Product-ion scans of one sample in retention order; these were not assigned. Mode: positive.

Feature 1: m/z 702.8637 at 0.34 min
90.9772[40]
158.9643[49]
226.9517[100]
294.9390[4]
362.9268[18]
430.9146[4]

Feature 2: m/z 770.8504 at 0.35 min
90.9772[38]
158.9642[48]
226.9516[100]
362.9265[21]
430.9132[10]

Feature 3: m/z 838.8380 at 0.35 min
90.9772[32]
158.9642[46]
226.9516[100]
294.9391[4]
362.9265[21]
430.9141[14]

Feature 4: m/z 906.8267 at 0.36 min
90.9773[32]
158.9643[49]
226.9517[100]
362.9265[19]
430.9132[18]

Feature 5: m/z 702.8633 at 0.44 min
90.9772[38]
158.9642[50]
226.9516[100]
362.9264[17]

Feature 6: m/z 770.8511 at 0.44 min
90.9772[36]
158.9642[50]
226.9517[100]
362.9268[19]
430.9137[11]

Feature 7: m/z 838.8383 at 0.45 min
90.9773[31]
158.9643[45]
226.9517[100]
294.9396[4]
362.9267[22]
430.9138[17]

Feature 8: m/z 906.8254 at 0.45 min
90.9772[33]
158.9642[46]
226.9517[100]
362.9265[19]
430.9143[16]

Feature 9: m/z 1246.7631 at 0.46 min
90.9771[28]
93.9298[5]
133.1115[4]
158.9643[45]
226.9518[100]
226.9725[7]
362.9253[24]
430.9154[15]
566.8910[7]
902.8952[6]
1018.0800[6]

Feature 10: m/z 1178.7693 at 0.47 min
90.9772[24]
158.9641[40]
226.9515[100]
362.9262[20]
430.9153[13]
498.9033[5]

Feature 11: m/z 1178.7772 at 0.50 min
90.9771[33]
158.9642[42]
226.9515[100]
362.9265[21]
430.9152[15]
498.9026[5]

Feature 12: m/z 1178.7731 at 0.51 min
90.9773[30]
158.9642[44]
226.9515[100]
226.9725[6]
362.9256[17]
430.9139[16]
498.9005[7]
566.8845[5]
786.9053[5]

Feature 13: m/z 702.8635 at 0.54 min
90.9772[40]
158.9642[53]
226.9517[100]
294.9388[5]
362.9267[19]
430.9142[5]

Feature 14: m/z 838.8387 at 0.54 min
90.9772[29]
158.9642[47]
226.9517[100]
294.9390[5]
362.9263[24]
430.9143[15]

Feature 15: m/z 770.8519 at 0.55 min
90.9772[38]
158.9642[48]
226.9516[100]
362.9264[19]
430.9144[8]

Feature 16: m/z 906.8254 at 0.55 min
90.9772[28]
158.9643[43]
226.9516[100]
362.9266[20]
430.9132[15]

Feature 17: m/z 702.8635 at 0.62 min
90.9772[41]
158.9642[53]
226.9517[100]
294.9406[5]
362.9265[18]
430.9145[4]

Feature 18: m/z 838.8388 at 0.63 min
90.9773[27]
158.9643[46]
226.9517[100]
362.9272[22]
430.9156[11]

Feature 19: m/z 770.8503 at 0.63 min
90.9772[29]
158.9642[40]
226.9517[100]
362.9263[13]
430.9166[7]

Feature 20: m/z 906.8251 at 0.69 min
90.9772[31]
158.9642[44]
226.9516[100]
362.9264[20]
430.9140[17]

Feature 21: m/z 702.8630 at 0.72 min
90.9772[39]
158.9643[48]
226.9517[100]
294.9390[4]
362.9265[18]

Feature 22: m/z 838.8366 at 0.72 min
90.9772[30]
158.9642[41]
226.9517[100]
362.9266[23]
430.9145[16]

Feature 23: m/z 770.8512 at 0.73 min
90.9772[33]
158.9642[42]
226.9517[100]
362.9267[19]
430.9136[10]

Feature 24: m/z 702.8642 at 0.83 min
90.9772[41]
158.9642[50]
226.9516[100]
294.9390[5]
362.9264[19]
430.9151[5]

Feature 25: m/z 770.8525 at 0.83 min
90.9772[37]
158.9642[47]
226.9516[100]
362.9265[22]
430.9146[8]

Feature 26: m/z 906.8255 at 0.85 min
90.9772[30]
158.9642[41]
226.9516[100]
362.9264[20]
430.9136[14]

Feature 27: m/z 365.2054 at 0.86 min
90.9774[34]
91.9526[5]
92.9817[6]
158.9646[13]
160.9692[9]
284.8437[4]
336.3401[4]
347.1959[13]
347.2600[10]
365.2050[100]

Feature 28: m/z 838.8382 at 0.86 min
90.9772[29]
158.9643[40]
226.9516[100]
362.9264[19]
430.9144[17]

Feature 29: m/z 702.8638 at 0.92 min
90.9773[38]
158.9642[47]
226.9517[100]
362.9264[18]
430.9136[5]

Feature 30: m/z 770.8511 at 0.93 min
90.9772[34]
158.9642[43]
226.9517[100]
362.9263[19]
430.9134[9]

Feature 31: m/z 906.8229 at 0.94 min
90.9772[31]
106.9511[5]
158.9643[38]
226.9517[100]
347.1976[17]
362.9271[22]
363.1706[13]
430.9130[22]
499.1440[8]

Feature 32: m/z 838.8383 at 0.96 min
90.9772[28]
158.9642[43]
226.9516[100]
362.9268[22]
430.9142[16]

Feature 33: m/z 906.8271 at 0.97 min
90.9772[34]
158.9641[49]
226.9293[5]
226.9517[100]
294.9380[6]
362.9262[18]
430.9142[14]

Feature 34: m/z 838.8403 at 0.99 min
90.9772[29]
158.9643[45]
226.9517[100]
294.9401[4]
362.9260[21]
430.9126[17]

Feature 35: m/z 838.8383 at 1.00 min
90.9772[28]
158.9643[41]
226.9518[100]
294.9416[4]
362.9271[21]
430.9152[14]

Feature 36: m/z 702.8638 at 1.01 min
90.9772[40]
158.9642[53]
226.9517[100]
294.9391[5]
362.9263[18]

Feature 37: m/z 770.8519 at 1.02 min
90.9772[37]
158.9643[47]
226.9517[100]
294.9391[4]
362.9267[20]
430.9131[10]

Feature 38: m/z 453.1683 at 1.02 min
112.8960[3]
137.9539[3]
221.9697[3]
317.2076[9]
371.1618[5]
397.4553[3]
453.1672[100]

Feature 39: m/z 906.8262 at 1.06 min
90.9772[30]
158.9643[37]
226.9517[100]
362.9264[19]
430.9141[16]

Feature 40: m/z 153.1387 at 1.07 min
79.9973[1]
84.0120[6]
88.9909[4]
89.0025[9]
98.0078[2]
100.0146[1]
101.0118[2]
102.0224[10]
107.0013[3]
112.0067[6]
112.0185[2]
117.9599[4]
120.0328[1]
125.0382[1]
130.0169[17]
135.9703[2]
140.9755[1]
148.0273[1]
153.1387[100]

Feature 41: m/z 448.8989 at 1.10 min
90.9772[42]
159.8432[6]
163.8094[6]
178.9556[6]
181.9220[7]
218.9736[14]
220.9358[18]
232.9258[7]
232.9902[6]
234.9233[15]
236.9204[12]
252.9345[7]
254.9307[6]
262.2880[6]
283.0417[19]
313.0506[100]
334.9152[16]
353.0316[15]
380.0395[10]
381.0267[8]
403.0067[15]
409.0930[6]
421.0183[18]
426.0467[12]

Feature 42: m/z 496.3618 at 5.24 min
393.2976[17]
409.2928[100]
496.3621[41]

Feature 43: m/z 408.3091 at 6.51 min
81.0192[81]
94.0271[28]
108.0427[6]
136.0735[13]
138.9813[6]
150.0889[20]
164.1046[13]
178.1206[18]
192.1360[11]
206.1521[18]
211.0789[6]
221.1754[20]
236.1615[7]
248.1625[10]
250.1779[100]
266.1735[25]

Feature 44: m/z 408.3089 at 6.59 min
81.0192[79]
94.0268[33]
95.0345[4]
108.0425[8]
122.0578[8]
136.0739[12]
150.0888[15]
164.1049[17]
178.1206[16]
192.1361[13]
206.1516[17]
220.1677[4]
221.1750[26]
236.1626[8]
248.1632[10]
250.1778[100]
266.1724[28]
362.3050[4]

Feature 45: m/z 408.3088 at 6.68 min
81.0192[74]
94.0268[30]
108.0425[15]
122.0579[11]
134.9924[6]
136.0733[5]
150.0898[13]
151.0958[6]
164.1051[19]
178.1206[15]
192.1357[8]
206.1521[17]
218.1053[6]
221.1750[13]
248.1617[8]
250.1776[100]
266.1731[28]

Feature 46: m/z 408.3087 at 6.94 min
81.0192[82]
88.1076[6]
90.9911[5]
94.0270[37]
108.0425[8]
122.0583[8]
136.0740[16]
150.0892[22]
164.1045[24]
178.1203[24]
192.1367[19]
206.1526[14]
221.1757[19]
236.1619[10]
248.1628[11]
250.1776[100]
266.1744[10]
306.8640[5]
385.9996[6]

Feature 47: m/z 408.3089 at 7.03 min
81.0192[100]
94.0268[44]
108.0423[11]
122.0582[7]
136.0736[10]
137.0811[4]
150.0889[17]
164.1043[19]
178.1210[20]
192.1367[11]
206.1515[21]
220.1671[6]
221.1753[30]
236.1631[11]
248.1623[5]
250.1778[97]
266.1728[11]

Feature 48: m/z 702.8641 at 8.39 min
90.9772[42]
158.9643[56]
226.9516[100]
362.9265[21]

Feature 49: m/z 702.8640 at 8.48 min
90.9772[40]
158.9642[47]
226.9516[100]
362.9272[13]
430.9139[6]

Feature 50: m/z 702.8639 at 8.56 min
90.9772[41]
158.9641[49]
226.9516[100]
294.9394[4]
362.9273[18]
430.9128[4]

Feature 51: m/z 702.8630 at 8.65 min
90.9773[40]
158.9642[50]
226.9516[100]
362.9267[19]
430.9153[5]

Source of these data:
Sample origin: Stachytarpheta cayennensis
Instrument: Q Exactive
Sample: latitude and longitude as deposited: 21.64 N, 158.07 W; material: plant; extract: methanol-water (4:1); method: C18 reverse phase, positive mode, Q Exactive
Study: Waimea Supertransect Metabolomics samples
